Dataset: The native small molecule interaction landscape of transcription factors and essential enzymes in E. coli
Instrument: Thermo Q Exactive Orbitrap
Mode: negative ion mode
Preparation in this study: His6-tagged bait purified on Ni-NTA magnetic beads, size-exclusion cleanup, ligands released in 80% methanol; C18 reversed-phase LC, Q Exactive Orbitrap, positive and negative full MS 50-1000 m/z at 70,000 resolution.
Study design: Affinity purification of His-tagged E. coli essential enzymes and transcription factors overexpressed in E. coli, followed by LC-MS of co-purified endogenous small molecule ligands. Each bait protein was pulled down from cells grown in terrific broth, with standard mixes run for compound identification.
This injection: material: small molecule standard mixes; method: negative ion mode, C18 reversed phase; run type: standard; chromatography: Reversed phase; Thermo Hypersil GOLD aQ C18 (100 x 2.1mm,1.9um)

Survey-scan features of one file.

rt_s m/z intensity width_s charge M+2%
24 164.926 3.1e5 6 - -
24 266.890 1.6e5 4 - -
24 250.913 1.5e5 4 - -
25 294.885 1.6e5 8 - -
25 252.901 1.5e5 4 - -
25 254.898 1.3e5 4 - -
26 262.930 9.1e5 6 1 63
26 278.907 4.7e5 7 1 48
26 234.935 1.3e5 6 1 54
27 260.941 2.5e6 27 1 20
27 244.964 1.2e6 20 1 33
27 338.918 8.4e5 25 1 18
27 374.921 7.9e5 21 1 38
27 422.871 5.5e5 27 1 17
27 632.822 4.9e5 11 1 29
27 648.799 4.0e5 13 1 17
27 294.946 3.6e5 29 1 -
27 406.893 3.5e5 25 1 -
27 322.941 3.5e5 18 1 28
27 518.841 3.0e5 20 1 15
27 278.915 2.7e5 29 - -
27 532.874 2.7e5 11 1 36
27 520.857 2.6e5 18 1 50
27 604.828 2.6e5 22 1 56
27 616.844 2.3e5 11 1 44
27 502.864 2.2e5 19 1 33
27 216.968 2.0e5 25 1 -
27 388.884 1.8e5 27 1 -
27 292.913 1.8e5 30 1 -
27 438.864 1.3e5 15 - -
27 289.949 1.3e5 5 - -
27 458.874 1.2e5 23 1 37
28 174.955 8.4e6 26 1 1
28 288.936 7.4e6 13 1 15
28 304.914 6.8e6 19 1 1
28 272.959 4.3e6 11 1 28
28 158.977 3.1e6 21 1 19
28 276.919 2.7e6 30 - -
28 418.894 2.6e6 13 1 16
28 390.899 1.5e6 25 1 26
28 434.871 1.5e6 14 1 -
28 402.916 1.5e6 11 1 29
28 406.877 8.1e5 26 - -
28 438.848 3.8e5 30 - -
28 159.978 3.6e5 23 1 7
28 308.906 3.3e5 18 - -
28 548.852 3.1e5 11 1 22
28 620.805 2.6e5 20 1 45
28 564.829 2.1e5 11 1 -
28 178.948 1.9e5 26 - -
28 354.896 1.8e5 30 - -
28 552.829 1.8e5 23 1 18
28 292.929 1.8e5 13 - -
28 534.819 1.8e5 21 - -
28 404.861 1.7e5 27 - -
28 386.939 1.7e5 10 1 49
28 636.781 1.5e5 21 1 39
28 664.777 1.4e5 11 - -
28 422.886 1.3e5 11 - -
29 155.009 3.9e5 10 - -
29 238.962 2.0e5 11 - -
29 368.920 2.0e5 10 - -
29 352.943 1.7e5 10 1 -
29 474.868 1.2e5 26 1 -
30 549.167 6.8e6 4 1 5
30 503.161 3.2e6 4 1 -
30 539.138 2.8e6 4 1 32
30 633.119 3.8e5 4 - -
30 571.136 2.6e5 4 - -
30 226.987 1.5e5 17 - -
31 356.945 1.3e5 14 - -
32 504.879 1.9e5 16 - -
32 340.967 1.4e5 14 1 -
33 263.103 4.9e6 17 1 1
33 224.082 2.5e5 5 - -
33 523.019 1.6e5 15 - -
33 507.041 1.6e5 15 1 -
34 278.001 1.9e5 4 - -
34 408.872 1.4e5 25 - -
35 346.927 3.2e5 30 - -
35 364.900 2.2e5 30 - -
35 506.823 1.6e5 27 - -
35 180.066 3.2e5 4 - -
35 258.979 2.7e5 20 1 32
35 348.923 1.6e5 30 1 -
35 490.846 1.6e5 27 - -
40 590.793 1.4e5 27 - -
40 277.922 1.3e5 30 - -
41 310.924 3.6e5 32 1 21
41 378.882 2.8e5 30 - -
42 232.946 7.1e5 35 1 21
42 393.061 6.1e5 16 1 -
42 362.904 5.8e5 30 1 -
42 347.056 3.9e5 16 1 -
42 377.084 2.8e5 17 1 -
42 331.078 1.8e5 17 1 17
42 318.931 1.7e5 31 1 41
42 461.036 1.4e5 16 - -
43 410.854 2.0e5 29 - -
43 477.014 1.8e5 16 1 -
43 394.876 1.5e5 32 1 41
43 488.831 1.2e5 27 - -
44 376.866 1.8e5 30 - -
46 208.960 5.6e5 43 - -
50 690.247 2.7e5 5 1 -
51 224.938 5.1e5 295 - -
51 644.241 3.2e5 7 1 9
60 164.071 1.6e5 7 1 -
82 172.957 2.1e5 136 - -
125 247.055 2.6e6 6 1 4
139 404.219 5.3e5 22 1 3
153 204.951 2.6e5 184 - -
153 299.096 2.0e5 59 - -
153 192.934 1.7e5 122 - -
159 220.929 5.5e5 144 - -
159 180.965 1.8e5 203 - -
160 196.943 3.2e5 180 - -
170 151.039 6.2e5 4 1 -
174 306.915 2.6e5 130 - -
175 432.030 4.4e6 4 1 8
175 267.047 8.5e5 4 - -
175 350.058 7.8e5 4 1 -
175 268.055 1.5e5 4 - -
177 168.029 1.4e5 5 - -
180 165.985 1.5e5 27 - -
181 334.995 4.5e6 23 1 1
181 212.998 9.8e5 32 - -
181 280.974 6.5e5 31 - -
181 296.951 5.1e5 30 - -
181 167.996 4.1e5 27 - -
181 313.112 3.1e5 39 - -
181 252.979 1.7e5 32 1 48
181 268.956 1.7e5 28 - -
182 609.182 6.8e6 5 1 8
182 693.135 2.9e5 4 1 -
182 645.159 2.6e5 4 1 28
182 677.156 1.7e5 4 1 -
183 647.129 2.1e5 4 - -
183 213.055 1.4e5 8 - -
187 171.102 1.4e5 37 - -
187 240.038 1.3e5 20 - -
188 336.037 2.2e6 21 1 14
188 340.133 1.7e6 21 1 4
188 372.014 1.3e6 21 1 47
189 166.993 1.2e7 31 - -
189 210.092 1.2e6 17 1 -
189 376.110 2.7e5 14 1 32
189 399.033 2.3e5 21 - -
189 282.972 2.2e5 31 - -
189 419.990 1.8e5 20 - -
189 410.931 1.6e5 30 - -
189 382.937 1.5e5 27 - -
189 426.909 1.2e5 31 - -
190 330.106 4.3e6 24 1 9
190 366.083 2.1e6 21 1 40
190 242.082 7.2e5 16 1 -
190 186.055 6.5e5 18 1 -
190 208.076 4.8e5 17 1 -
190 384.040 1.7e5 15 1 -
191 398.914 1.6e5 31 - -
192 238.144 9.3e5 17 1 -
192 220.134 3.6e5 17 1 -
192 218.118 2.5e5 16 1 -
193 255.066 3.2e5 4 - -
198 327.163 4.0e5 9 1 -
198 330.055 2.0e5 51 - -
198 327.127 1.2e5 38 - -
199 287.165 6.4e6 5 1 2
199 369.980 8.7e5 17 1 4
199 159.102 7.9e5 62 1 -
199 334.910 3.8e5 125 - -
199 333.171 2.8e5 4 - -
199 322.892 2.2e5 112 - -
199 230.028 1.7e5 6 - -
199 187.036 1.6e5 22 - -
199 401.145 1.3e5 4 - -
200 349.110 1.6e6 18 1 36
200 255.080 1.3e5 4 - -
203 313.134 3.5e6 19 1 5
203 214.032 7.5e5 5 1 -
203 166.065 4.3e5 5 1 -
204 389.006 3.2e5 5 1 72
204 291.936 2.9e5 6 - -
204 190.972 1.3e5 83 - -
205 275.026 3.8e7 5 1 37
205 481.113 1.7e7 7 1 6
205 189.972 7.2e6 6 1 35
205 404.983 7.7e5 5 1 36
205 279.019 6.1e5 5 1 -
205 220.965 2.3e5 65 - -
205 376.988 2.1e5 5 - -
205 217.996 1.5e5 5 - -
205 565.065 1.4e5 7 - -
205 289.060 1.4e5 55 - -
205 363.009 1.3e5 5 - -
205 534.941 1.2e5 5 - -
207 271.061 2.9e5 5 1 -
207 519.095 1.2e5 5 - -
208 483.259 1.4e5 4 - -
209 315.051 1.2e6 5 1 -
209 331.082 3.4e5 5 1 -
209 332.150 1.8e5 4 1 -
210 206.949 2.5e5 115 - -
210 280.896 1.4e5 165 - -
211 300.124 2.6e5 9 - -
212 341.143 1.7e5 34 - -
212 382.859 1.6e5 114 - -
212 282.929 1.5e5 160 - -
213 301.071 7.8e7 5 1 2
213 385.024 6.2e5 5 1 -
213 174.363 4.3e5 4 - -
213 431.029 3.5e5 4 - -
213 286.048 3.4e5 4 - -
213 415.051 3.3e5 4 - -
213 369.046 3.0e5 4 1 -
213 336.907 2.4e5 96 - -
213 320.930 2.2e5 89 - -
213 357.028 1.8e5 4 - -
213 514.981 1.7e5 5 - -
214 234.944 7.2e5 96 - -
214 316.058 3.9e5 4 - -
214 218.967 3.2e5 91 - -
214 366.881 1.8e5 112 - -
214 346.056 1.5e5 5 - -
215 282.088 8.8e5 5 1 -
216 253.050 1.3e6 5 1 -
216 228.021 2.8e5 7 - -
217 405.191 3.2e7 5 1 4
217 329.175 2.0e7 5 1 3
217 395.162 1.2e7 5 1 31
217 327.160 1.2e7 5 1 -
217 299.165 4.0e6 5 1 -
217 361.165 1.9e6 5 1 -
217 443.138 1.0e6 5 - -
217 295.133 8.2e5 5 1 -
217 719.379 8.1e5 4 - -
217 313.144 7.9e5 5 1 -
217 341.175 7.5e5 5 1 -
217 422.181 7.0e5 5 1 -
217 473.166 6.3e5 5 1 -
217 359.186 5.3e5 5 1 -
217 429.122 4.9e5 5 1 -
217 280.110 4.6e5 5 1 -
217 427.160 4.1e5 5 1 31
217 171.044 3.5e5 5 - -
217 403.107 3.2e5 5 - -
217 257.081 2.7e5 7 - -
217 188.970 2.6e5 5 - -
217 311.165 2.6e5 5 - -
217 557.118 2.5e5 5 1 -
217 459.133 2.4e5 5 - -
217 787.418 2.3e5 5 1 -
217 376.866 2.1e5 102 - -
217 272.924 1.8e5 5 - -
217 172.052 1.7e5 4 - -
217 489.143 1.6e5 5 - -
217 267.993 1.5e5 7 - -
217 228.160 1.5e5 6 - -
217 527.186 1.5e5 5 - -
217 527.090 1.3e5 5 - -
217 283.133 1.2e5 5 - -
217 312.136 1.2e5 4 - -
218 613.280 2.5e5 6 1 -
218 266.014 2.3e5 8 - -
218 268.011 1.7e5 7 - -
218 355.194 1.6e5 8 - -
218 637.338 1.6e5 5 - -
218 281.154 1.4e5 4 - -
218 331.155 1.4e5 5 - -
219 287.165 1.2e5 7 - -
220 596.964 9.9e6 6 1 2
220 210.958 2.2e5 157 - -
221 245.081 2.3e5 5 - -
223 255.066 4.0e7 5 1 1
223 384.063 8.6e5 5 - -
223 369.047 1.6e5 5 - -
223 339.018 1.2e5 5 - -
224 302.139 2.4e6 5 1 -
224 258.149 2.3e5 5 - -
224 386.091 1.6e5 5 - -
224 478.828 1.4e5 82 - -
225 444.170 4.6e7 5 1 3
225 514.143 5.8e5 4 1 -
225 558.150 4.4e5 5 - -
225 512.144 4.3e5 5 1 -
225 658.080 3.1e5 5 - -
225 513.002 2.8e5 6 1 -
225 469.029 2.7e5 5 1 61
225 186.091 2.7e5 5 - -
225 339.072 2.6e5 7 1 -
225 223.075 2.1e5 6 - -
225 630.085 2.1e5 4 - -
225 642.102 1.9e5 5 - -
225 500.127 1.6e5 4 - -
225 309.152 1.3e5 10 - -
226 388.129 5.2e7 4 1 3
226 197.060 7.6e6 6 1 -
226 209.096 1.6e6 5 1 -
226 383.044 1.6e6 6 1 -
226 528.122 1.5e6 5 1 -
226 265.147 1.1e6 10 1 -
226 369.064 9.3e5 6 1 -
226 574.128 9.1e5 5 1 -
226 262.087 8.0e5 4 1 -
226 367.066 7.2e5 6 1 -
226 241.086 6.3e5 6 1 -
226 355.049 5.3e5 7 1 -
226 424.106 3.9e5 3 - -
226 232.075 3.5e5 4 - -
226 341.070 3.5e5 5 - -
226 485.007 3.4e5 6 - -
226 215.050 2.9e5 5 - -
226 253.087 2.9e5 5 - -
226 497.024 2.1e5 5 - -
226 355.086 2.0e5 6 - -
226 464.109 2.0e5 4 - -
226 457.012 2.0e5 7 - -
226 234.091 1.8e5 4 - -
226 353.087 1.3e5 5 - -
226 466.152 1.3e5 4 - -
227 502.109 3.8e5 4 1 -
227 193.133 1.6e5 8 - -
227 474.114 1.3e5 4 - -
227 472.082 1.3e5 4 - -
227 518.087 1.2e5 4 - -
228 427.224 2.6e7 8 1 4
228 297.152 2.3e6 10 1 5
228 819.423 1.5e6 4 1 20
228 645.285 9.5e5 4 1 -
228 454.187 8.5e5 4 1 -
228 346.056 1.7e5 4 - -
228 355.158 1.6e5 28 - -
228 689.351 1.6e5 4 - -
228 504.205 1.4e5 4 - -
229 437.197 4.6e7 4 1 4
229 345.108 4.1e7 4 1 2
229 361.181 2.7e7 4 1 3
229 427.168 1.8e7 4 1 30
229 339.159 1.3e7 4 1 2
229 222.076 1.1e7 4 1 1
229 381.085 5.1e6 4 1 30
229 393.171 3.1e6 4 1 -
229 313.082 2.8e6 4 1 -
229 359.166 2.2e6 4 1 -
229 461.128 1.5e6 4 1 -
229 266.082 1.5e6 5 1 -
229 475.144 1.2e6 4 1 -
229 307.133 9.4e5 4 1 -
229 505.171 8.2e5 4 1 13
229 325.144 6.4e5 4 1 -
229 783.391 6.3e5 4 1 -
229 331.171 5.1e5 4 - -
229 292.110 4.1e5 4 - -
229 459.166 4.1e5 4 1 47
229 589.124 4.1e5 4 1 -
229 248.960 3.8e5 66 - -
229 269.093 3.8e5 4 - -
229 605.101 2.9e5 4 - -
229 391.191 2.8e5 4 - -
229 373.181 2.7e5 4 - -
229 363.161 2.7e5 4 - -
229 669.344 2.6e5 4 1 -
229 445.151 2.6e5 3 - -
229 265.061 2.5e5 4 - -
229 491.138 2.4e5 4 - -
229 521.149 2.4e5 4 - -
229 295.072 2.2e5 4 - -
229 394.876 2.2e5 144 - -
229 208.060 2.1e5 4 - -
229 341.175 1.9e5 4 - -
229 435.113 1.9e5 4 - -
229 324.136 1.8e5 4 - -
229 310.120 1.7e5 4 - -
229 162.055 1.7e5 4 - -
229 561.130 1.6e5 4 - -
229 282.076 1.6e5 4 - -
229 573.146 1.6e5 4 - -
229 296.080 1.5e5 5 - -
229 268.061 1.5e5 4 - -
229 178.932 1.4e5 79 - -
229 557.181 1.4e5 6 - -
229 190.050 1.3e5 4 - -
229 337.144 1.3e5 4 - -
229 321.149 1.3e5 4 - -
229 459.089 1.3e5 4 - -
229 447.149 1.3e5 4 - -
229 240.102 1.2e5 4 - -
229 678.342 1.2e5 4 - -
230 213.149 9.4e5 6 1 -
232 364.901 2.9e5 133 - -
232 430.878 1.4e5 100 - -
233 242.176 1.8e6 5 1 -
233 350.887 2.8e5 107 - -
233 410.853 2.4e5 154 - -
233 225.149 1.4e5 7 - -
233 350.922 1.3e5 97 - -
233 295.004 1.3e5 9 - -
233 305.082 6.9e5 7 1 -
233 309.174 1.3e5 10 - -
234 213.055 2.5e5 6 - -
